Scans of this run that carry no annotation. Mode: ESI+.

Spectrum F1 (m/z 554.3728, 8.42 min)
175.1335, 3
389.2550, 5
447.2972, 3
505.3368, 4
551.3606, 5
554.3729, 100

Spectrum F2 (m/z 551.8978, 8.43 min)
117.0949, 77
343.1878, 54
389.2518, 100
505.3380, 70
549.3895, 77

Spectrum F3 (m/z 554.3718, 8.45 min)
175.1382, 3
239.1304, 3
367.1970, 5
447.2939, 4
551.3678, 6
554.3717, 100

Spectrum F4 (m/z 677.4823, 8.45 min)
365.1367, 2
367.1980, 3
675.4341, 9
677.4824, 100

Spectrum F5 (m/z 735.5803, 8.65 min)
184.0742, 100
185.0752, 8
379.2154, 6
379.2837, 33
380.2898, 6
732.5592, 6
733.4494, 11

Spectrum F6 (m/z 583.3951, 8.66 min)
117.0924, 3
313.2010, 2
389.2459, 4
447.2937, 4
448.3036, 3
505.3323, 2
558.0151, 3
563.3868, 2
583.3947, 100

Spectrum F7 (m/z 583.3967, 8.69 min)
117.0947, 4
186.1223, 2
389.2598, 4
447.2915, 4
583.3929, 100

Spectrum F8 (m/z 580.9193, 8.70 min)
117.0899, 67
233.1757, 44
389.2511, 100
505.3391, 72

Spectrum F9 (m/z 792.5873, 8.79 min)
125.0007, 2
184.0738, 100
185.0767, 7
186.0788, 2
265.2556, 2
339.2981, 1
341.3054, 2
352.2893, 2
603.5305, 2
604.5458, 1
605.5524, 32
606.5547, 14
607.5607, 2
649.5197, 1
653.5533, 5
654.5565, 3
788.6187, 1
789.5342, 2
789.6188, 4
790.5233, 2
790.6199, 2
792.5896, 8

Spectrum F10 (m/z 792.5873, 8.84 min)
124.9996, 1
146.9839, 1
184.0734, 100
185.0770, 6
186.0777, 2
265.2552, 1
339.2960, 2
341.3051, 1
352.2889, 2
605.5508, 29
606.5563, 10
607.5555, 4
653.5504, 4
654.5502, 2
789.5085, 1
789.6215, 3
790.5372, 1
790.6201, 1
792.5955, 6

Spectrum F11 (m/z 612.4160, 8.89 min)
389.2452, 2
447.2956, 4
505.3338, 2
563.3765, 2
609.4102, 3
612.4152, 100

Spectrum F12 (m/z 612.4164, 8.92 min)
175.1336, 2
447.3025, 4
612.4141, 100

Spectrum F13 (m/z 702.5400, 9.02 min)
184.0738, 100
185.0802, 4
265.2491, 5
266.2777, 4
279.2708, 7
337.2683, 7
339.2909, 67
340.2948, 16
364.2621, 10
438.3013, 3
561.5304, 5
699.4399, 4

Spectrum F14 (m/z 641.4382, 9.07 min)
447.2940, 5
639.4306, 6
641.4395, 100

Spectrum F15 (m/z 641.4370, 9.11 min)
117.0915, 3
157.1071, 2
389.2546, 2
505.3346, 3
641.4352, 100

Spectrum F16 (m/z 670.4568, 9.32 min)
117.0947, 3
447.2918, 5
505.3336, 7
563.3777, 3
621.4199, 3
622.0267, 4
670.4557, 100

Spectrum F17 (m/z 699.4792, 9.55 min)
95.0855, 2
97.1007, 2
109.1015, 3
111.1166, 2
121.1014, 3
135.1173, 3
149.1333, 3
155.0103, 2
247.2402, 2
265.2522, 4
266.2851, 7
279.2686, 9
308.2952, 3
311.2581, 2
313.2744, 3
339.2907, 100
340.2937, 16
364.2618, 12
365.2651, 2
561.5252, 9
562.5332, 3
699.4752, 9

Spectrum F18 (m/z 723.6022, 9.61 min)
109.1032, 2
120.9660, 6
135.1133, 1
149.1301, 2
164.0103, 9
184.0748, 19
279.2694, 6
280.2762, 2
339.2912, 10
361.2765, 6
364.2630, 2
390.2818, 2
441.2416, 4
561.5256, 5
583.5016, 2
681.4861, 9
682.4858, 4
720.5878, 2
721.5048, 1
723.6042, 100

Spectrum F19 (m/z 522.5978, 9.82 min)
124.9979, 2
184.0738, 4
270.3184, 3
381.3379, 2
520.5878, 2
522.5974, 100

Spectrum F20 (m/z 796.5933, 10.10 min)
86.0985, 1
125.0000, 2
146.9812, 1
184.0737, 100
185.0766, 5
203.1804, 1
267.2667, 1
341.3059, 2
342.3138, 1
358.3136, 2
389.3036, 2
651.5369, 1
652.5363, 3
653.5411, 2
655.5666, 36
656.5720, 19
657.5751, 5
757.5121, 1
793.5555, 1
794.6018, 9

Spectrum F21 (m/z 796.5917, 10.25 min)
86.0982, 1
125.0002, 2
146.9828, 2
184.0738, 100
185.0764, 8
341.3033, 1
652.5373, 2
655.5663, 24
656.5707, 13
657.5731, 3
734.5178, 1
793.5928, 1
794.6057, 9

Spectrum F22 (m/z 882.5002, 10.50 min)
104.1077, 3
184.0696, 3
269.2334, 2
284.0001, 2
303.9874, 7
305.9258, 3
305.9818, 100
306.9826, 15
307.9838, 4
341.3029, 2
577.5208, 5
578.5195, 3
627.5378, 8
880.5028, 5
882.4952, 41

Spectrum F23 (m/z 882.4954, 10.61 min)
104.1052, 5
184.0743, 4
284.0030, 3
289.9919, 2
303.9884, 7
305.9808, 100
306.9813, 22
307.9770, 4
577.5197, 3
627.5323, 4
880.4964, 3
882.4961, 44

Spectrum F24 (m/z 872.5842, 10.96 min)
284.0023, 5
475.2966, 4
533.3322, 4
591.3859, 6
649.4100, 8
707.4547, 4
870.1055, 4
872.5761, 100

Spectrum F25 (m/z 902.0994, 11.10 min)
200.1192, 3
258.1570, 2
359.2048, 2
417.2452, 6
475.2895, 4
533.3403, 4
563.5042, 3
577.5229, 3
591.3739, 4
603.5455, 3
649.4193, 3
707.4641, 3
765.5027, 3
823.5317, 5
899.1281, 3
899.6273, 3
900.1359, 2
902.0969, 100

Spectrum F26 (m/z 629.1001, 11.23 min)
380.2460, 6
389.2527, 7
629.0959, 100

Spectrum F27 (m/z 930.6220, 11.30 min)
184.0718, 7
200.1266, 4
258.1660, 2
417.2376, 4
533.3309, 3
578.5289, 2
589.5176, 4
591.3688, 4
603.5269, 3
649.4078, 4
707.4532, 6
708.4653, 2
760.5803, 4
761.5787, 3
765.5002, 4
782.5686, 3
823.5499, 7
881.5991, 2
882.5003, 3
928.6358, 3
930.6197, 100

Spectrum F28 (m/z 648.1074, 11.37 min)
252.2734, 7
264.2693, 100
265.2719, 11
282.2784, 16
337.1085, 7
467.3064, 5
614.6256, 7
621.4222, 4
632.6344, 15
648.1070, 71

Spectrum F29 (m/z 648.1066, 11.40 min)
252.2723, 7
264.2690, 100
265.2704, 13
282.2810, 21
283.2828, 3
337.1049, 9
409.2764, 5
632.6326, 9
648.1061, 51

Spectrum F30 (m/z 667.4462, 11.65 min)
651.4460, 5
652.4426, 5
667.4484, 100

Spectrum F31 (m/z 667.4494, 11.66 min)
423.2649, 8
649.4247, 5
667.4541, 100

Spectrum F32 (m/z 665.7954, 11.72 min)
438.2864, 30
447.2846, 33
525.3506, 44
591.3713, 30
621.4166, 60
651.4415, 47
651.7823, 47
662.7842, 60
663.1083, 53
663.4529, 100
663.5191, 29

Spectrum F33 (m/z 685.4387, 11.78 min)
683.4397, 2
685.4371, 100

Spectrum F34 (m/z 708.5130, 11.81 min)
439.2042, 14
440.2083, 5
495.2683, 71
496.2689, 23
551.3273, 87
552.3354, 41
553.3299, 5
607.3938, 97
608.3937, 54
609.3999, 7
663.3230, 6
663.4550, 100
664.4562, 59
665.4637, 7
705.4625, 6
705.7651, 5
706.1293, 6
708.5098, 19

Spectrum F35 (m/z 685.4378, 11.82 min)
685.2618, 1
685.4373, 100

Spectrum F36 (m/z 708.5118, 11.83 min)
439.2044, 11
495.2682, 68
496.2719, 31
497.2702, 7
551.2277, 6
551.3316, 78
552.3322, 32
607.3209, 7
607.3923, 100
608.3947, 30
609.4009, 8
663.4540, 73
664.4586, 40
665.4433, 5
705.4272, 6
706.1300, 5
706.4733, 6
708.5026, 8

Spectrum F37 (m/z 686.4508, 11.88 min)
417.2476, 8
423.2696, 4
475.2860, 7
510.8276, 4
533.3246, 5
591.3738, 4
670.7844, 6
671.1195, 7
671.4502, 5
686.4512, 100

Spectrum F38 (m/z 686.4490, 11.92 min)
452.2877, 5
649.4082, 4
670.7834, 5
671.1071, 4
671.7912, 4
683.4396, 6
686.4498, 100

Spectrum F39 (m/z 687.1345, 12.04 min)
685.4379, 26
687.1342, 100

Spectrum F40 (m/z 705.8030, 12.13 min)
475.2970, 6
690.1221, 8
690.4607, 7
705.7988, 100

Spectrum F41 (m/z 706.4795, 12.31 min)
690.1190, 5
690.4692, 6
706.4829, 100

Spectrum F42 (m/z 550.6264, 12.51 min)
282.3165, 27
506.5612, 6
550.6323, 100

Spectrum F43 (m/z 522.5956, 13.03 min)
135.0042, 2
270.3150, 3
520.5801, 10
522.5964, 100

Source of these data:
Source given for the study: food metagenome
Acquired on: maXis
Preparation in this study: Standard ethanol extraction; C18 reversed-phase UHPLC; Bruker maXis Impact Q-TOF, positive polarity data-dependent MS/MS.
Sample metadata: treatment: cooked; extract: ethanol; method: C18 RP-UHPLC, positive polarity, Bruker maXis Impact
Data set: GFOP - Food - Plate5 meat
